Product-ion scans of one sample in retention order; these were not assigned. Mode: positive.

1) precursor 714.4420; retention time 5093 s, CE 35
Ion m/z	int
429.479	60
487.692	58
518.186	53
527.352	41
569.533	35
585.075	47
657.718	41
680.950	44
682.982	34
697.451	100

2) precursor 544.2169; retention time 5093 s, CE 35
Ion m/z	int
191.136	24
241.121	100
245.107	9
268.970	18
301.106	48
476.752	18
508.716	13
525.357	76
526.307	47
527.007	16

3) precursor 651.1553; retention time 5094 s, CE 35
Ion m/z	int
271.053	100
403.215	2
433.129	3
475.097	3
501.254	1
519.129	63
564.992	6
632.395	1
633.453	2

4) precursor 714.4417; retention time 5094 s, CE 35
Ion m/z	int
451.394	14
458.318	16
496.079	18
499.497	17
517.319	100
532.519	17
540.894	14
661.436	31
668.375	19
696.449	63

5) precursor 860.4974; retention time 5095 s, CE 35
Ion m/z	int
407.325	6
409.397	6
481.489	6
501.380	100
627.405	7
645.313	27
663.288	6
735.786	11
842.099	6
843.536	11

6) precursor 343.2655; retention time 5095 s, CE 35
Ion m/z	int
149.060	17
163.047	12
177.055	55
227.169	15
245.094	91
259.106	17
287.197	13
314.331	14
324.363	34
325.219	100

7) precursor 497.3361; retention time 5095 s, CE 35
Ion m/z	int
185.003	100
233.117	1
259.268	2
341.351	1
367.206	2
422.985	2
437.249	3
451.350	1
479.342	69
480.072	1

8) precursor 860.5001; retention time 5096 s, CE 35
Ion m/z	int
307.327	5
409.246	15
417.302	5
483.304	13
501.448	100
529.891	5
645.464	46
662.646	8
663.573	15
709.979	7

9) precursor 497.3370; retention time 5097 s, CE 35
Ion m/z	int
185.082	100
223.066	2
253.112	2
292.999	2
309.282	2
381.245	2
409.285	3
423.452	2
439.318	2
479.372	81

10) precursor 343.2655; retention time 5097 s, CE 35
Ion m/z	int
163.082	9
177.137	38
191.171	9
227.105	13
245.146	59
259.015	10
287.171	9
314.365	13
324.391	29
325.226	100

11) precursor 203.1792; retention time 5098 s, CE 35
Ion m/z	int
94.919	24
104.941	25
107.050	11
109.057	17
118.966	50
120.990	9
133.087	51
147.072	100
161.024	31
175.025	26

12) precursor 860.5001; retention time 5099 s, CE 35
Ion m/z	int
391.227	6
501.505	100
563.142	7
627.194	6
645.508	56
663.339	12
679.378	4
799.417	4
842.998	6
843.719	6

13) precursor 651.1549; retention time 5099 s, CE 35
Ion m/z	int
271.047	100
272.082	85
313.220	5
433.223	4
434.063	6
519.182	24
520.161	88
566.221	8
608.550	4
633.333	4

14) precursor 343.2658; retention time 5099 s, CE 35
Ion m/z	int
149.099	10
177.114	29
227.149	11
243.150	9
245.075	59
259.208	8
261.269	7
287.182	9
307.325	8
325.220	100

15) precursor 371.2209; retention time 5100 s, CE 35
Ion m/z	int
165.034	11
191.062	9
243.240	6
265.113	7
297.247	13
310.344	9
325.033	26
353.295	100
354.299	7
355.064	12

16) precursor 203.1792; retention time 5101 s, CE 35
Ion m/z	int
95.040	25
104.950	23
106.943	10
109.082	22
119.044	49
121.010	12
133.075	51
147.032	100
161.010	32
175.090	29

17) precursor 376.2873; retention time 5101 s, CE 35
Ion m/z	int
154.854	32
225.023	22
263.198	23
313.322	54
327.194	34
339.942	22
341.195	58
357.742	65
358.415	100
359.234	39

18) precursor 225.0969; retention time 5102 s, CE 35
Ion m/z	int
123.009	8
148.915	9
165.049	17
179.060	12
183.218	35
183.977	53
189.045	21
197.135	14
207.058	100
208.136	8

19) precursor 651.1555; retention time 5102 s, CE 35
Ion m/z	int
271.085	89
272.023	90
404.362	5
434.234	5
476.117	5
519.004	25
520.037	100
565.670	6
566.386	5
633.244	9

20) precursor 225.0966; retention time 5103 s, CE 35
Ion m/z	int
137.077	9
146.970	10
165.096	11
179.119	16
183.231	27
183.889	46
188.956	25
197.121	22
207.104	100
208.116	12

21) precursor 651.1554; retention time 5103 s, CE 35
Ion m/z	int
271.056	100
272.108	94
403.306	5
475.910	4
502.156	8
519.122	39
520.178	94
545.161	5
566.226	11
633.366	6

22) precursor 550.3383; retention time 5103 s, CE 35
Ion m/z	int
254.973	13
299.264	14
302.080	16
386.395	14
450.301	24
476.373	14
485.666	15
491.479	20
514.845	33
532.271	100

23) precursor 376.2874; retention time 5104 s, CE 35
Ion m/z	int
124.928	20
243.124	21
270.791	17
309.146	17
330.292	19
331.268	23
334.658	17
340.411	70
358.176	100
359.186	25

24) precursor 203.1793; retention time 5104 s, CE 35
Ion m/z	int
95.001	27
104.993	22
107.073	11
108.974	19
119.047	42
121.033	12
133.112	50
147.083	100
161.011	36
175.105	36

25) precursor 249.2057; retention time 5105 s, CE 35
Ion m/z	int
100.976	6
105.036	20
114.909	30
116.976	9
123.076	35
173.007	100
175.047	8
190.998	5
193.068	4
231.097	19

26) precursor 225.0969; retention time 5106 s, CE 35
Ion m/z	int
147.055	11
165.073	16
169.186	12
179.115	14
183.077	28
183.899	75
189.132	11
197.074	27
206.988	100
208.013	8

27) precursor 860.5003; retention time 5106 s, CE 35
Ion m/z	int
501.394	62
502.407	100
541.734	25
646.458	73
663.807	15
681.195	34
729.192	24
815.326	31
841.739	20
844.836	14

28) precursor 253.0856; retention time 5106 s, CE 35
Ion m/z	int
128.988	11
151.006	100
175.213	10
193.039	14
197.093	11
207.106	9
211.201	19
225.243	47
235.215	52
238.068	21

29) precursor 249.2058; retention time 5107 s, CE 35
Ion m/z	int
100.984	4
105.020	36
114.933	31
116.976	12
123.045	70
172.967	100
175.018	12
207.099	4
212.950	3
231.054	17

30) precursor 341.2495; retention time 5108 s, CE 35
Ion m/z	int
163.029	5
177.108	15
191.175	4
221.133	5
243.180	4
245.162	23
287.349	4
307.230	7
314.326	25
325.264	100

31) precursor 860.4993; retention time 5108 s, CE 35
Ion m/z	int
329.290	18
501.304	45
502.689	100
519.408	18
521.553	18
646.556	40
647.657	16
664.707	34
824.428	23
843.495	49

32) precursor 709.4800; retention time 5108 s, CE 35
Ion m/z	int
439.323	3
523.463	3
536.715	3
557.251	3
577.290	3
597.471	100
649.313	3
651.698	3
690.934	4
691.621	6

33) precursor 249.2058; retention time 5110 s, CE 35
Ion m/z	int
100.888	4
104.942	43
114.935	27
116.954	11
122.988	100
173.105	74
174.974	7
191.154	3
221.241	3
231.135	20

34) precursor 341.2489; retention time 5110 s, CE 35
Ion m/z	int
150.986	15
189.037	10
191.119	12
203.179	14
217.162	17
231.165	11
243.094	15
257.170	14
259.171	9
323.221	100

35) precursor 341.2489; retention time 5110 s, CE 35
Ion m/z	int
177.123	11
243.153	4
245.157	18
259.266	3
282.254	5
287.126	5
296.917	3
307.322	5
314.367	17
325.330	100

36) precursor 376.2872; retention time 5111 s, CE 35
Ion m/z	int
240.116	36
255.278	20
273.087	18
313.174	47
330.307	36
331.218	26
341.065	37
349.379	20
358.321	100
358.972	43

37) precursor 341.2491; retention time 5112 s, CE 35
Ion m/z	int
151.058	12
191.160	11
203.109	10
217.167	17
231.241	9
243.264	15
245.166	10
257.204	12
285.211	13
323.230	100

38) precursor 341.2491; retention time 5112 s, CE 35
Ion m/z	int
149.149	6
177.094	12
191.098	5
221.190	3
245.056	23
247.238	4
297.337	3
301.186	3
307.354	8
325.243	100

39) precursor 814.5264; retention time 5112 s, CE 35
Ion m/z	int
336.816	24
466.234	19
554.378	26
565.775	28
634.471	23
649.725	25
652.281	27
729.060	18
753.353	37
796.505	100

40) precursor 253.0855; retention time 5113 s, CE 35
Ion m/z	int
123.036	9
129.008	14
150.940	100
197.153	10
207.076	17
211.098	15
217.093	16
225.066	43
235.095	41
238.089	8

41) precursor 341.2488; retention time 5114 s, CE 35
Ion m/z	int
151.041	13
191.203	8
203.182	7
217.177	15
231.254	11
243.218	13
245.206	7
257.175	9
285.144	10
323.234	100

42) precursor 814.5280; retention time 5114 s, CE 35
Ion m/z	int
381.034	71
523.468	60
566.924	47
641.865	38
717.758	50
728.707	47
768.472	39
778.802	36
795.533	100
796.492	64

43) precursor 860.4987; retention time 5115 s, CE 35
Ion m/z	int
423.355	34
431.410	32
439.360	23
455.329	20
501.594	100
502.479	39
517.614	47
529.318	22
646.071	69
771.301	25

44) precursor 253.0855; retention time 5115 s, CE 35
Ion m/z	int
122.990	11
150.959	100
182.983	10
195.137	10
197.117	16
207.089	9
211.216	17
225.149	29
235.117	46
238.133	11

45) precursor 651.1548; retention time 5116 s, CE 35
Ion m/z	int
271.113	100
403.220	3
432.998	6
475.196	3
501.261	2
519.076	58
565.170	5
632.254	1
633.286	2

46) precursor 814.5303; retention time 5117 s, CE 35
Ion m/z	int
285.277	36
508.486	37
526.213	36
542.541	52
551.498	41
678.896	43
740.468	51
748.400	43
796.445	100
797.196	43

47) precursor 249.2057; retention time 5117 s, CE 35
Ion m/z	int
100.980	2
104.938	48
109.113	1
115.023	6
116.913	2
122.966	100
172.963	23
174.954	2
230.927	4

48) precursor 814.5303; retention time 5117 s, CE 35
Ion m/z	int
449.660	33
475.199	48
508.570	50
536.833	52
551.247	30
557.479	30
653.521	93
685.712	43
797.195	100
797.881	40

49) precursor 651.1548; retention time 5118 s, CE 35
Ion m/z	int
271.016	100
379.182	1
403.198	2
433.010	6
475.176	3
501.206	1
519.032	59
565.021	7
633.407	1

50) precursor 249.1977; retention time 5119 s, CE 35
Ion m/z	int
104.933	44
109.012	1
116.949	2
122.978	100
172.929	19
174.947	1
231.170	3

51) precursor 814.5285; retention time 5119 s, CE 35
Ion m/z	int
267.206	42
422.916	46
475.286	48
566.340	45
653.188	100
655.170	42
699.355	41
717.677	42
755.340	56
783.855	57

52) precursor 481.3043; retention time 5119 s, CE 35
Ion m/z	int
309.281	10
339.324	70
381.335	3
393.211	3
415.823	3
419.216	5
421.324	9
423.275	4
437.206	4
463.129	100

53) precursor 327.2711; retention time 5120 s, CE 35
Ion m/z	int
250.980	30
252.928	33
255.105	11
269.273	7
283.165	6
287.251	7
288.318	7
293.271	8
311.206	100
312.261	10

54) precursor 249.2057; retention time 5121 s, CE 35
Ion m/z	int
104.919	45
109.021	2
114.864	4
116.993	2
122.948	100
172.922	17
174.985	1
231.002	3

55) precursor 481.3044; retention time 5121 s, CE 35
Ion m/z	int
215.229	2
307.144	2
309.243	5
334.927	3
339.404	68
351.389	2
393.194	2
421.092	3
437.310	2
463.281	100

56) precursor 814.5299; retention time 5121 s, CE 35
Ion m/z	int
341.210	40
386.947	59
427.505	46
523.128	39
527.563	43
533.591	39
635.182	59
653.386	100
663.386	41
684.478	40

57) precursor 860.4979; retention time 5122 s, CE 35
Ion m/z	int
465.250	13
501.455	100
600.658	24
645.524	19
723.070	11
728.260	12
823.804	14
841.861	12
843.455	25
851.848	13

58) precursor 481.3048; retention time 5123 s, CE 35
Ion m/z	int
249.017	2
293.837	3
332.822	2
339.387	69
381.321	2
418.694	6
419.468	2
421.315	5
423.274	5
463.182	100

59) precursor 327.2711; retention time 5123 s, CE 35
Ion m/z	int
174.961	7
196.863	7
251.061	14
252.902	43
255.124	8
269.127	8
270.143	9
283.279	9
297.293	8
311.310	100

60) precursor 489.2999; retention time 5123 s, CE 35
Ion m/z	int
189.193	10
203.033	19
295.304	75
325.285	10
329.108	10
347.050	15
428.487	14
431.365	18
461.206	15
471.353	100

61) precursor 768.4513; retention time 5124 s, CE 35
Ion m/z	int
364.145	52
423.180	56
469.332	33
571.717	33
575.917	46
596.557	37
610.633	72
670.028	55
715.193	46
750.852	100

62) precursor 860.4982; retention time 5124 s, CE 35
Ion m/z	int
326.383	16
501.389	100
552.186	14
576.718	14
599.898	25
627.908	13
645.557	17
663.487	13
728.177	15
843.830	22

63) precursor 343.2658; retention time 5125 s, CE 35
Ion m/z	int
177.157	4
190.986	3
221.167	9
245.101	17
287.222	4
297.118	4
301.013	3
307.298	10
314.291	11
325.301	100

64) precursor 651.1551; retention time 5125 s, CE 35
Ion m/z	int
271.057	99
272.046	97
403.382	4
434.095	7
443.224	4
519.221	33
520.134	100
565.874	15
633.335	11
634.541	6

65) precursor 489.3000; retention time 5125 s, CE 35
Ion m/z	int
202.917	11
234.980	10
253.126	12
293.798	13
295.085	79
431.403	32
443.178	16
447.313	11
453.547	12
471.364	100

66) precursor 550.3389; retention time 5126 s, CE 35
Ion m/z	int
302.181	25
445.968	15
490.356	21
500.400	15
504.463	26
519.449	32
531.301	23
532.266	100
533.276	39
534.716	15

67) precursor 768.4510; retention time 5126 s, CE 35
Ion m/z	int
303.111	40
320.155	36
327.313	50
397.339	34
560.207	63
568.056	39
580.636	73
584.334	44
652.011	58
654.272	100

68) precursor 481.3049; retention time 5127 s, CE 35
Ion m/z	int
148.905	3
310.224	5
339.371	13
340.343	85
399.722	3
420.388	4
452.194	4
453.667	3
464.241	100
465.420	8

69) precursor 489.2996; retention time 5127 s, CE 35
Ion m/z	int
203.082	49
295.224	69
389.229	29
401.239	15
415.173	16
429.218	24
431.410	24
453.512	27
471.240	100
472.206	26

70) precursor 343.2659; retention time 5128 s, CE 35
Ion m/z	int
163.046	3
177.094	7
221.172	10
245.049	8
259.199	3
263.177	5
287.230	6
307.203	7
314.364	15
325.315	100

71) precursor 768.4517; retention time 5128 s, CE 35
Ion m/z	int
377.455	55
379.001	61
482.333	65
574.417	58
591.683	51
601.220	45
624.559	46
665.398	96
673.387	43
750.185	100

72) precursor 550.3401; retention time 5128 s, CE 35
Ion m/z	int
169.125	24
301.204	32
312.934	26
504.368	55
505.680	48
513.465	33
514.298	29
531.335	36
532.174	100
533.256	49

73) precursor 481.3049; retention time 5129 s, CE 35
Ion m/z	int
340.372	69
348.231	3
394.195	2
408.412	5
419.294	2
420.280	5
453.186	2
460.016	2
464.221	100
465.332	10

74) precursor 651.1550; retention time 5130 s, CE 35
Ion m/z	int
271.094	93
272.127	94
434.189	8
502.103	6
519.050	22
520.133	100
566.252	8
593.480	6
633.513	15
634.493	7

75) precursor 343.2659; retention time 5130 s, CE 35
Ion m/z	int
135.014	5
163.055	6
221.189	12
245.167	12
263.176	6
307.196	9
314.307	16
315.383	6
324.397	22
325.223	100

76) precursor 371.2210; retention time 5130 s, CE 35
Ion m/z	int
177.080	13
178.828	15
231.236	14
297.011	14
327.223	27
335.318	20
339.366	16
352.397	47
353.233	100
354.996	40

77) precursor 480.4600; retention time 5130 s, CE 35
Ion m/z	int
250.211	9
339.290	30
393.382	9
420.358	8
422.389	11
436.483	12
442.487	11
462.381	100
463.279	21
471.009	7

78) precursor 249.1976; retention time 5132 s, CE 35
Ion m/z	int
104.961	46
108.952	2
114.978	5
117.022	2
122.982	100
173.053	14
174.902	1
231.158	3

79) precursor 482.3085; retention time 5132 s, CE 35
Ion m/z	int
248.232	3
252.172	2
339.132	12
340.356	52
352.204	2
384.282	4
400.762	4
419.753	5
436.199	2
464.266	100

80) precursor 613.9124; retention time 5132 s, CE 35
Ion m/z	int
441.422	31
469.433	33
481.382	60
483.337	35
525.467	39
539.388	29
567.477	29
577.595	33
595.319	100
596.557	64

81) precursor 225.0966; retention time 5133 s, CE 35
Ion m/z	int
146.944	8
155.110	9
164.964	11
168.978	15
179.092	18
182.842	32
183.966	55
193.207	10
197.118	15
207.099	100

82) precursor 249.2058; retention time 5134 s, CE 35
Ion m/z	int
104.991	48
114.959	6
116.940	2
121.926	2
122.935	100
173.016	17
174.931	2
231.029	4

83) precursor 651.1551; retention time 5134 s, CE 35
Ion m/z	int
271.015	100
272.141	94
404.160	5
434.199	8
502.202	4
519.294	31
520.128	85
566.149	12
607.854	5
633.818	10

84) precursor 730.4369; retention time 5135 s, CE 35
Ion m/z	int
267.140	40
528.594	33
533.277	100
569.451	38
606.904	34
637.519	37
651.558	35
693.634	44
695.480	40
712.438	54

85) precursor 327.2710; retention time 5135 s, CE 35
Ion m/z	int
214.907	7
251.090	23
252.963	21
255.024	5
268.839	7
270.158	7
310.035	12
311.205	100
312.064	6
314.158	6

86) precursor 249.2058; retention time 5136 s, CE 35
Ion m/z	int
104.907	44
109.026	1
114.869	7
116.904	3
122.960	100
172.975	22
174.956	2
231.180	4

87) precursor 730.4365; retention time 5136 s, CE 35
Ion m/z	int
426.170	11
533.364	100
568.660	13
670.340	18
671.290	16
676.263	13
677.473	18
695.191	41
711.420	27
712.521	38

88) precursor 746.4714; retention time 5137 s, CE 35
Ion m/z	int
517.167	64
560.128	34
622.049	45
670.394	35
682.281	49
700.031	62
717.226	35
727.971	100
728.693	60
729.471	39

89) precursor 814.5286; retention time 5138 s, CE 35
Ion m/z	int
394.439	34
413.040	54
467.142	100
469.485	51
537.019	42
560.561	67
665.086	45
710.192	34
741.662	43
759.709	36

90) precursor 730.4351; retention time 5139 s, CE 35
Ion m/z	int
417.391	22
443.191	17
515.278	17
533.360	100
540.506	14
597.208	17
669.952	16
677.520	15
695.174	54
712.163	12

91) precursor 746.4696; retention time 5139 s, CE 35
Ion m/z	int
267.190	63
295.149	69
452.015	100
490.414	56
499.538	50
517.436	63
549.461	66
600.494	54
693.163	79
728.059	58

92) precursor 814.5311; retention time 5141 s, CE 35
Ion m/z	int
395.268	48
438.506	44
650.238	45
652.576	47
668.528	96
726.811	63
754.073	43
764.237	54
796.508	100
798.481	61

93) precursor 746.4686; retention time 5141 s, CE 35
Ion m/z	int
377.176	23
517.361	67
583.629	38
584.767	41
596.701	37
699.961	65
710.429	61
712.600	33
717.700	22
728.275	100

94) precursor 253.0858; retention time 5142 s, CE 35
Ion m/z	int
94.959	7
129.027	18
151.024	100
182.145	8
193.072	11
197.091	51
211.101	7
225.131	36
234.987	50
238.163	15

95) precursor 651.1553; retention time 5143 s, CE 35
Ion m/z	int
271.165	100
367.162	1
433.036	4
475.132	4
501.089	2
519.114	67
565.078	4
633.525	2

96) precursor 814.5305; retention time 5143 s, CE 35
Ion m/z	int
426.154	42
469.359	30
481.429	42
483.489	34
602.322	100
621.271	46
680.453	63
740.907	59
791.065	34
796.093	36

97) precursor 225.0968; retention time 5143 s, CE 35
Ion m/z	int
147.060	14
164.974	11
166.993	12
179.077	20
182.987	26
183.971	48
189.119	26
197.101	17
207.038	100
208.149	11

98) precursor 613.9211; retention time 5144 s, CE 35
Ion m/z	int
237.047	23
295.093	30
441.158	26
522.110	22
539.578	22
553.384	27
578.654	24
586.329	35
595.279	100
596.334	87

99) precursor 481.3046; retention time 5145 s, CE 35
Ion m/z	int
265.055	1
309.299	2
339.308	87
363.279	1
419.114	9
421.255	2
423.199	2
463.175	100

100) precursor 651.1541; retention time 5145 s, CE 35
Ion m/z	int
271.073	100
403.220	3
433.040	4
457.210	1
475.222	3
519.128	54
565.043	4
607.499	1
632.245	2
633.302	2

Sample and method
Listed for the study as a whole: Petroselinum crispum, blank sample
MS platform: LTQ-FT (Thermo Fisher Scientific)
This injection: cultivar: Paramount; organism: Petroselinum crispum; treatment: greenhouse grown, 15N labeled; tissue: shoot
Dataset: LC-MS analysis of parsley
